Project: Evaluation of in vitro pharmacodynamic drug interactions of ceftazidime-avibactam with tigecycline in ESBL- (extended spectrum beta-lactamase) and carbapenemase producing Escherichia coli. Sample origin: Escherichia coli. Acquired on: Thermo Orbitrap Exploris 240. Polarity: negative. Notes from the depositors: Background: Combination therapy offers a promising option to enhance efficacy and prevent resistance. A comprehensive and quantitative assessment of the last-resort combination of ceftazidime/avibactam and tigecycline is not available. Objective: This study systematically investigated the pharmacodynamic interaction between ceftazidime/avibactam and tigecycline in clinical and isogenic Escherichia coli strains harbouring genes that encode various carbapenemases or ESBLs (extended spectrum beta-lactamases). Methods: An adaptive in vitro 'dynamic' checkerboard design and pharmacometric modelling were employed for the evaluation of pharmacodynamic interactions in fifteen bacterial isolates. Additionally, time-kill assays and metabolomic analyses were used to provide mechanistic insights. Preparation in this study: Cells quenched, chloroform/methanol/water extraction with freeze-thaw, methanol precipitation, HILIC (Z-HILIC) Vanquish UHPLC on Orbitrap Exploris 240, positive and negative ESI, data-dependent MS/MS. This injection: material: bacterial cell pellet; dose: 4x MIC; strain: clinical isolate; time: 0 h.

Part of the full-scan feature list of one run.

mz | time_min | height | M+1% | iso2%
73.0296 | 4.80 | 9.2e5 | 4 | -
115.0402 | 4.80 | 2.1e5 | 9 | -
132.8680 | 4.82 | 8.4e5 | - | -
61.0182 | 4.83 | 2.1e6 | - | -
132.8680 | 4.86 | 9.0e5 | - | -
134.8651 | 4.86 | 4.5e5 | - | -
150.0423 | 4.87 | 7.8e5 | 8 | -
170.0861 | 4.87 | 2.1e5 | - | -
106.0412 | 4.87 | 1.4e5 | - | -
134.8663 | 4.88 | 2.9e5 | - | -
136.8634 | 4.89 | 2.1e5 | - | -
343.1236 | 4.89 | 8.0e4 | - | -
268.1781 | 4.90 | 9.8e4 | - | -
241.1196 | 4.90 | 8.2e4 | - | -
255.0696 | 4.92 | 4.2e5 | - | -
222.0444 | 4.92 | 8.2e4 | - | -
246.0750 | 4.92 | 6.9e4 | - | -
106.0412 | 4.93 | 1.9e5 | - | -
170.0627 | 4.93 | 1.8e5 | - | -
170.1232 | 4.93 | 1.6e5 | - | -
346.0543 | 4.93 | 1.0e5 | - | -
271.0436 | 4.93 | 1.0e5 | - | -
357.1534 | 4.95 | 1.1e5 | 17 | -
228.0506 | 4.95 | 1.1e5 | - | -
308.1269 | 4.95 | 8.3e4 | - | -
132.8681 | 4.96 | 7.2e5 | - | -
305.9559 | 4.96 | 2.5e5 | 9 | -
346.0273 | 4.96 | 1.3e5 | - | -
133.9919 | 4.96 | 1.0e5 | - | -
312.1038 | 4.96 | 1.0e5 | - | -
373.1272 | 4.96 | 6.7e4 | - | -
72.0092 | 4.96 | 6.4e4 | - | -
376.1536 | 4.97 | 2.5e5 | - | -
231.1352 | 4.97 | 1.3e5 | 13 | -
556.2539 | 4.97 | 6.7e4 | - | -
153.0655 | 4.98 | 1.4e6 | 3 | 2
73.0296 | 4.98 | 8.0e5 | - | -
363.1735 | 4.98 | 5.3e5 | - | -
356.1721 | 4.98 | 4.2e5 | - | -
268.0690 | 4.98 | 2.8e5 | - | -
171.0891 | 4.98 | 1.9e5 | - | -
344.0576 | 4.98 | 1.7e5 | - | -
290.0996 | 4.98 | 1.6e5 | - | -
572.2280 | 4.98 | 8.3e4 | - | -
439.1591 | 4.98 | 6.7e4 | - | -
423.1821 | 4.98 | 6.5e4 | - | -
252.0951 | 4.99 | 6.9e5 | 7 | -
227.1040 | 4.99 | 5.6e5 | 12 | -
379.1475 | 4.99 | 3.1e5 | 9 | 10
307.9535 | 4.99 | 1.3e5 | - | -
355.1880 | 4.99 | 1.1e5 | 22 | -
445.1765 | 4.99 | 1.1e5 | - | -
169.0887 | 5.00 | 1.7e6 | - | -
172.0961 | 5.00 | 1.8e5 | - | -
328.0814 | 5.00 | 9.9e4 | - | -
461.1503 | 5.00 | 8.1e4 | - | -
388.0744 | 5.00 | 7.3e4 | - | -
278.0007 | 5.00 | 6.7e4 | - | -
170.0948 | 5.01 | 9.2e5 | - | -
170.0975 | 5.01 | 2.5e5 | - | -
170.1221 | 5.01 | 1.9e5 | - | -
303.9589 | 5.02 | 2.1e5 | - | -
321.1014 | 5.02 | 7.6e4 | - | -
141.0171 | 5.03 | 1.5e6 | - | -
61.9891 | 5.04 | 1.1e5 | - | -
130.0875 | 5.06 | 1.3e6 | - | -
346.1600 | 5.08 | 7.2e4 | - | -
73.0296 | 5.09 | 8.3e5 | - | -
136.1013 | 5.09 | 3.2e5 | - | -
330.1859 | 5.11 | 1.4e5 | - | -
281.2487 | 5.12 | 1.4e6 | - | -
137.1011 | 5.13 | 6.9e4 | - | -
134.0474 | 5.15 | 6.1e4 | - | -
73.0296 | 5.16 | 7.9e5 | - | -
136.1013 | 5.16 | 6.9e5 | - | -
243.0624 | 5.16 | 2.8e5 | 17 | -
219.1077 | 5.21 | 8.0e5 | - | -
73.0296 | 5.21 | 7.3e5 | - | -
267.2331 | 5.22 | 4.4e5 | - | -
235.9538 | 5.22 | 9.8e4 | - | -
233.0926 | 5.22 | 8.8e4 | - | -
136.1013 | 5.23 | 9.1e5 | - | -
168.8365 | 5.23 | 8.1e5 | - | -
235.0817 | 5.23 | 3.1e5 | - | -
343.1660 | 5.23 | 2.2e5 | - | -
212.0906 | 5.23 | 2.1e5 | - | -
279.1163 | 5.23 | 1.7e5 | - | -
313.1724 | 5.23 | 1.7e5 | - | -
290.1813 | 5.23 | 1.5e5 | - | -
179.0383 | 5.23 | 1.1e5 | - | -
172.9581 | 5.23 | 9.7e4 | - | -
313.9312 | 5.23 | 8.6e4 | - | -
228.0646 | 5.23 | 8.6e4 | - | -
297.1984 | 5.24 | 2.8e5 | - | -
295.0939 | 5.24 | 1.6e5 | - | -
270.9715 | 5.24 | 1.1e5 | - | -
225.7960 | 5.24 | 1.0e5 | - | -
176.8263 | 5.24 | 9.2e4 | - | -
306.1552 | 5.24 | 7.9e4 | - | -
195.0633 | 5.24 | 6.9e4 | - | -
85.0296 | 5.25 | 1.0e5 | - | -
313.0667 | 5.25 | 6.5e4 | - | -
275.1395 | 5.25 | 6.3e4 | - | -
61.0181 | 5.26 | 2.1e6 | - | -
168.8364 | 5.26 | 7.6e5 | - | -
132.8682 | 5.26 | 5.6e5 | - | -
223.7986 | 5.26 | 1.8e5 | - | -
221.8007 | 5.26 | 1.8e5 | - | -
357.2073 | 5.26 | 8.1e4 | - | -
137.1088 | 5.27 | 1.4e5 | - | -
209.9492 | 5.28 | 1.5e5 | 15 | -
268.2364 | 5.28 | 8.7e4 | - | -
132.8680 | 5.29 | 5.6e5 | - | -
164.0580 | 5.29 | 1.4e5 | - | -
73.0296 | 5.30 | 6.9e5 | - | -
137.1083 | 5.34 | 6.6e4 | - | -
168.8364 | 5.40 | 9.8e5 | - | -
146.9661 | 5.41 | 2.1e6 | - | -
141.0171 | 5.41 | 1.7e6 | - | -
176.8263 | 5.43 | 1.1e5 | - | -
180.9237 | 5.44 | 1.6e5 | - | -
132.8682 | 5.45 | 4.8e5 | - | -
197.8524 | 5.47 | 1.1e6 | 7 | 26
195.8554 | 5.48 | 8.6e5 | - | -
201.8484 | 5.48 | 1.7e5 | - | -
141.0171 | 5.50 | 1.7e6 | - | -
61.0182 | 5.51 | 2.1e6 | - | -
274.0934 | 5.51 | 5.9e5 | 13 | -
337.0893 | 5.51 | 4.6e5 | 13 | 2
106.0412 | 5.51 | 1.2e5 | - | -
222.8744 | 5.51 | 6.1e4 | - | -
130.0875 | 5.52 | 1.0e6 | - | -
227.1403 | 5.54 | 4.8e5 | - | -
61.0205 | 5.55 | 6.4e4 | - | -
168.8364 | 5.56 | 1.0e6 | - | -
282.2521 | 5.56 | 2.5e5 | - | -
132.8680 | 5.57 | 5.3e5 | - | -
199.8513 | 5.58 | 1.6e5 | - | -
198.8534 | 5.58 | 6.6e4 | - | -
130.0875 | 5.60 | 1.6e6 | - | -
60.0180 | 5.60 | 1.1e5 | - | -
224.8713 | 5.60 | 6.1e4 | - | -
179.0383 | 5.62 | 1.0e5 | - | -
136.1013 | 5.63 | 6.2e5 | - | -
137.1269 | 5.65 | 9.6e4 | - | -
61.0182 | 5.67 | 2.1e6 | - | -
168.8364 | 5.67 | 1.1e6 | - | -
136.1013 | 5.67 | 7.7e5 | - | -
297.1984 | 5.67 | 1.9e5 | - | -
136.1076 | 5.67 | 1.5e5 | 12 | 25
179.0384 | 5.67 | 1.2e5 | - | -
176.8263 | 5.67 | 9.9e4 | - | -
139.1089 | 5.67 | 7.9e4 | - | -
195.0633 | 5.67 | 7.1e4 | - | -
170.8334 | 5.68 | 1.8e6 | 5 | 45
219.1077 | 5.68 | 7.1e5 | - | -
174.8292 | 5.68 | 3.3e5 | - | -
279.1163 | 5.68 | 1.6e5 | 17 | 17
272.9685 | 5.68 | 1.5e5 | - | -
270.9715 | 5.68 | 1.3e5 | - | -
235.0817 | 5.69 | 3.1e5 | - | -
222.0823 | 5.69 | 2.3e5 | - | -
295.0937 | 5.69 | 1.5e5 | 6 | -
313.1724 | 5.69 | 1.1e5 | - | -
212.0906 | 5.69 | 8.8e4 | 16 | -
357.2074 | 5.69 | 8.1e4 | - | -
392.1557 | 5.69 | 6.8e4 | - | -
343.1660 | 5.70 | 1.3e5 | - | -
73.0296 | 5.71 | 5.6e5 | - | -
274.9661 | 5.71 | 7.1e4 | - | -
168.8364 | 5.73 | 9.7e5 | - | -
176.8263 | 5.73 | 1.0e5 | - | -
173.8314 | 5.73 | 8.1e4 | - | -
61.0183 | 5.74 | 2.1e6 | - | -
137.1076 | 5.74 | 2.1e5 | - | -
174.8273 | 5.74 | 1.4e5 | - | -
61.0181 | 5.77 | 2.2e6 | - | -
61.0182 | 5.79 | 2.1e6 | - | -
132.8680 | 5.79 | 5.4e5 | - | -
156.9910 | 5.79 | 5.0e5 | - | -
162.9401 | 5.79 | 7.7e4 | - | -
296.0737 | 5.83 | 5.1e5 | 11 | -
172.9581 | 5.83 | 1.0e5 | - | -
60.0197 | 5.83 | 9.1e4 | - | -
225.0883 | 5.83 | 6.2e4 | - | -
269.0548 | 5.85 | 2.0e5 | 10 | 27
141.0171 | 5.86 | 1.8e6 | - | -
155.8744 | 5.86 | 7.2e4 | - | -
176.0930 | 5.87 | 1.2e6 | - | -
201.0257 | 5.88 | 1.2e6 | - | -
132.8680 | 5.88 | 6.6e5 | - | -
180.9238 | 5.88 | 2.1e5 | - | -
133.9919 | 5.88 | 7.0e4 | - | -
233.0781 | 5.89 | 1.9e5 | 10 | -
218.0066 | 5.89 | 8.5e4 | 25 | -
73.0296 | 5.90 | 4.8e5 | - | -
182.9217 | 5.90 | 7.4e4 | - | -
143.0464 | 5.91 | 6.2e4 | - | -
201.0256 | 5.92 | 1.2e6 | 12 | -
156.9910 | 5.94 | 6.0e5 | - | -
134.8663 | 5.95 | 1.9e5 | - | -
234.9760 | 5.96 | 2.5e5 | 8 | 39
227.1039 | 5.96 | 6.2e4 | - | -
154.0577 | 5.97 | 1.2e6 | - | -
98.0248 | 5.97 | 6.9e4 | - | -
89.0245 | 5.98 | 7.0e5 | 3 | -
102.0561 | 5.98 | 2.1e5 | - | -
202.0292 | 5.99 | 8.6e4 | - | -
217.1195 | 6.00 | 2.3e5 | - | -
136.8634 | 6.00 | 1.8e5 | - | -
177.0964 | 6.00 | 1.5e5 | - | -
213.1247 | 6.00 | 1.2e5 | - | -
360.1193 | 6.00 | 1.0e5 | - | -
162.0774 | 6.00 | 7.1e4 | - | -
147.0664 | 6.00 | 6.4e4 | - | -
133.0508 | 6.04 | 7.4e4 | - | -
61.0211 | 6.04 | 6.5e4 | - | -
292.0926 | 6.04 | 6.2e4 | - | -
83.0252 | 6.05 | 2.8e5 | - | -
187.1090 | 6.05 | 2.3e5 | 9 | -
141.0171 | 6.07 | 1.9e6 | - | -
201.0257 | 6.07 | 1.3e6 | - | -
242.9666 | 6.07 | 1.6e5 | - | -
244.9654 | 6.07 | 1.1e5 | 11 | -
217.0032 | 6.08 | 1.3e6 | - | -
235.9738 | 6.08 | 3.1e5 | - | -
112.9857 | 6.08 | 9.3e4 | - | -
168.8364 | 6.09 | 4.3e5 | - | -
80.9169 | 6.11 | 2.8e5 | - | -
78.9190 | 6.11 | 2.6e5 | - | -
176.8263 | 6.13 | 1.3e5 | - | -
182.8107 | 6.14 | 8.8e4 | - | -
141.0171 | 6.16 | 1.9e6 | - | -
212.7859 | 6.16 | 1.4e6 | - | -
258.7330 | 6.16 | 1.2e6 | 3 | 105
262.7284 | 6.16 | 7.6e5 | 8 | 33
241.8024 | 6.16 | 6.0e5 | 6 | 76
78.9189 | 6.16 | 5.3e5 | - | -
80.9169 | 6.16 | 5.0e5 | - | -
224.7630 | 6.16 | 4.6e5 | - | -
239.8049 | 6.16 | 4.0e5 | - | -
302.6827 | 6.16 | 1.8e5 | - | -
169.8498 | 6.16 | 1.7e5 | - | -
306.6782 | 6.16 | 1.5e5 | - | -
287.7498 | 6.16 | 1.2e5 | - | -
163.8967 | 6.16 | 1.2e5 | - | -
226.7611 | 6.16 | 1.0e5 | - | -
167.8518 | 6.16 | 9.4e4 | - | -
377.8218 | 6.16 | 7.8e4 | - | -
289.7477 | 6.16 | 7.4e4 | - | -
308.6763 | 6.16 | 6.6e4 | - | -
222.7650 | 6.17 | 6.5e5 | - | -
148.0439 | 6.17 | 5.5e5 | - | -
256.7354 | 6.17 | 4.6e5 | - | -
220.7670 | 6.17 | 2.9e5 | - | -
304.6805 | 6.17 | 2.2e5 | - | -
245.7983 | 6.17 | 1.8e5 | - | -
285.7521 | 6.17 | 1.3e5 | - | -
165.8946 | 6.17 | 1.0e5 | - | -
179.0383 | 6.17 | 9.7e4 | - | -
61.0206 | 6.17 | 7.8e4 | - | -
379.8194 | 6.17 | 7.3e4 | - | -
168.8364 | 6.18 | 1.5e6 | - | -
218.7784 | 6.18 | 7.5e5 | 9 | 39
333.8718 | 6.18 | 2.7e5 | - | -
335.8694 | 6.18 | 2.2e5 | 11 | 48
203.0233 | 6.18 | 1.6e5 | - | -
178.8156 | 6.19 | 8.3e5 | - | -
176.8175 | 6.19 | 5.2e5 | - | -
240.9698 | 6.19 | 2.9e5 | - | -
180.8132 | 6.19 | 2.4e5 | - | -
331.8743 | 6.19 | 1.6e5 | - | -
282.0846 | 6.20 | 3.1e5 | 13 | -
298.0298 | 6.20 | 6.7e4 | - | -
153.0544 | 6.22 | 3.9e5 | - | -
235.9538 | 6.23 | 9.2e4 | - | -
355.1881 | 6.23 | 7.0e4 | - | -
313.9312 | 6.23 | 6.6e4 | - | -
278.0007 | 6.23 | 6.5e4 | - | -
236.0608 | 6.24 | 5.6e5 | - | -
356.1722 | 6.24 | 1.9e5 | 29 | -
146.9643 | 6.24 | 6.8e4 | - | -
63.9927 | 6.24 | 6.5e4 | - | -
153.0545 | 6.25 | 4.5e5 | - | -
331.1048 | 6.25 | 2.8e5 | - | -
312.0470 | 6.25 | 1.5e5 | - | -
281.9108 | 6.25 | 9.4e4 | - | -
155.0572 | 6.25 | 9.4e4 | - | -
346.0273 | 6.25 | 8.8e4 | - | -
291.0989 | 6.25 | 6.8e4 | - | -
391.1137 | 6.25 | 6.2e4 | - | -
141.0171 | 6.26 | 1.8e6 | - | -
289.9216 | 6.26 | 9.8e5 | 9 | 50
287.9247 | 6.26 | 8.3e5 | - | -
252.0348 | 6.26 | 2.4e5 | - | -
347.0789 | 6.26 | 1.6e5 | - | -
296.0694 | 6.26 | 1.2e5 | 19 | 19
255.0093 | 6.26 | 8.6e4 | - | -
328.0233 | 6.26 | 7.6e4 | - | -
316.9406 | 6.26 | 6.2e4 | - | -
148.0440 | 6.27 | 1.0e6 | 6 | 4
239.0354 | 6.27 | 3.7e5 | - | -
293.9174 | 6.27 | 1.8e5 | - | -
153.0608 | 6.27 | 1.7e5 | - | -
283.9078 | 6.27 | 1.0e5 | - | -
132.8680 | 6.29 | 6.4e5 | - | -
136.8634 | 6.29 | 1.7e5 | - | -
212.0164 | 6.29 | 1.5e5 | - | -
105.0510 | 6.29 | 1.0e5 | - | -
162.9401 | 6.29 | 1.0e5 | - | -
227.9904 | 6.29 | 6.6e4 | - | -
325.0909 | 6.29 | 6.4e4 | - | -
254.0803 | 6.30 | 2.0e5 | 16 | 30
154.0610 | 6.31 | 1.6e5 | - | -
437.2147 | 6.31 | 1.4e5 | 22 | -
60.0173 | 6.31 | 8.6e4 | - | -
281.0992 | 6.32 | 1.9e6 | 10 | 2
172.8324 | 6.32 | 3.7e5 | - | -
353.9678 | 6.33 | 2.1e5 | 12 | 64
351.9709 | 6.33 | 1.7e5 | - | -
322.0774 | 6.33 | 6.2e4 | - | -
89.0245 | 6.34 | 7.7e5 | - | -
156.9912 | 6.34 | 5.5e5 | - | -
88.0405 | 6.34 | 9.1e4 | - | -
85.9997 | 6.37 | 8.4e4 | - | -
61.0182 | 6.38 | 2.0e6 | - | -
141.0171 | 6.40 | 2.1e6 | - | -
173.8314 | 6.41 | 2.5e5 | 15 | 33
201.8484 | 6.41 | 2.3e5 | - | -
197.8524 | 6.42 | 1.4e6 | 7 | 16
174.8291 | 6.43 | 1.0e6 | - | -
174.8273 | 6.43 | 3.8e5 | - | -
171.8345 | 6.44 | 3.0e5 | - | -
199.8494 | 6.45 | 3.7e5 | - | -
195.8554 | 6.46 | 1.2e6 | - | -
156.9912 | 6.46 | 5.6e5 | - | -
176.8263 | 6.46 | 4.1e5 | - | -
198.8534 | 6.51 | 8.3e4 | - | -
173.8314 | 6.52 | 2.5e5 | - | -
89.0245 | 6.54 | 5.8e5 | - | -
187.1090 | 6.54 | 8.4e4 | - | -
61.0182 | 6.56 | 2.1e6 | - | -
156.9911 | 6.57 | 5.6e5 | - | -
160.0618 | 6.57 | 9.5e4 | - | -
61.0181 | 6.58 | 2.1e6 | - | -
217.1195 | 6.59 | 8.0e4 | 15 | -
141.0171 | 6.60 | 1.9e6 | - | -
223.7986 | 6.61 | 6.4e4 | - | -
132.8680 | 6.62 | 4.2e5 | - | -
127.0014 | 6.62 | 1.8e5 | - | -
180.9238 | 6.63 | 6.1e4 | - | -
61.0182 | 6.64 | 2.1e6 | - | -
146.9661 | 6.66 | 1.7e6 | - | -
121.0886 | 6.66 | 5.5e5 | - | -
173.8314 | 6.66 | 1.8e5 | - | -
61.0183 | 6.70 | 2.0e6 | - | -
141.0171 | 6.70 | 1.8e6 | - | -
89.0245 | 6.70 | 5.1e5 | - | -
155.0019 | 6.73 | 2.8e5 | - | -
132.8680 | 6.74 | 4.4e5 | - | -
136.8633 | 6.74 | 1.2e5 | - | -
61.0182 | 6.75 | 2.0e6 | - | -
83.0252 | 6.75 | 2.4e5 | - | -
291.1676 | 6.75 | 1.8e5 | 12 | -
73.0296 | 6.76 | 6.5e5 | - | -
288.1931 | 6.76 | 3.5e5 | 15 | -
264.1486 | 6.76 | 2.5e5 | 11 | 38
179.0383 | 6.79 | 9.5e4 | - | -
61.0206 | 6.79 | 6.1e4 | - | -
132.8680 | 6.80 | 4.6e5 | - | -
156.9911 | 6.81 | 5.0e5 | - | -
146.9661 | 6.82 | 1.7e6 | - | -
60.0167 | 6.82 | 7.5e4 | - | -
116.0718 | 6.83 | 2.0e6 | - | -
120.0853 | 6.83 | 3.0e5 | - | -
136.8634 | 6.83 | 1.1e5 | - | -
213.1247 | 6.84 | 3.6e5 | 11 | -
179.0383 | 6.84 | 9.2e4 | - | -
61.0182 | 6.85 | 2.1e6 | - | -
106.0412 | 6.88 | 1.4e5 | - | -
172.8322 | 6.89 | 2.3e5 | - | -
171.8344 | 6.89 | 1.0e5 | - | -
198.0750 | 6.89 | 7.3e4 | - | -
61.0182 | 6.90 | 2.0e6 | - | -
146.9661 | 6.90 | 1.7e6 | - | -
120.0853 | 6.90 | 4.5e5 | - | -
203.0918 | 6.90 | 3.0e5 | - | -
356.1721 | 6.90 | 1.7e5 | 19 | -
219.0656 | 6.93 | 1.4e5 | - | -
122.0856 | 6.93 | 8.7e4 | - | -
265.1663 | 6.93 | 6.9e4 | - | -
116.9287 | 6.94 | 9.0e4 | - | -
135.8950 | 6.94 | 8.7e4 | - | -
121.0707 | 6.94 | 7.6e4 | - | -
134.8948 | 6.95 | 8.2e5 | - | -
143.0351 | 6.95 | 9.1e4 | - | -
179.0473 | 6.95 | 8.2e4 | - | -
136.8918 | 6.96 | 2.8e5 | - | -
171.8343 | 6.96 | 8.0e4 | - | -
179.0383 | 6.97 | 1.1e5 | - | -
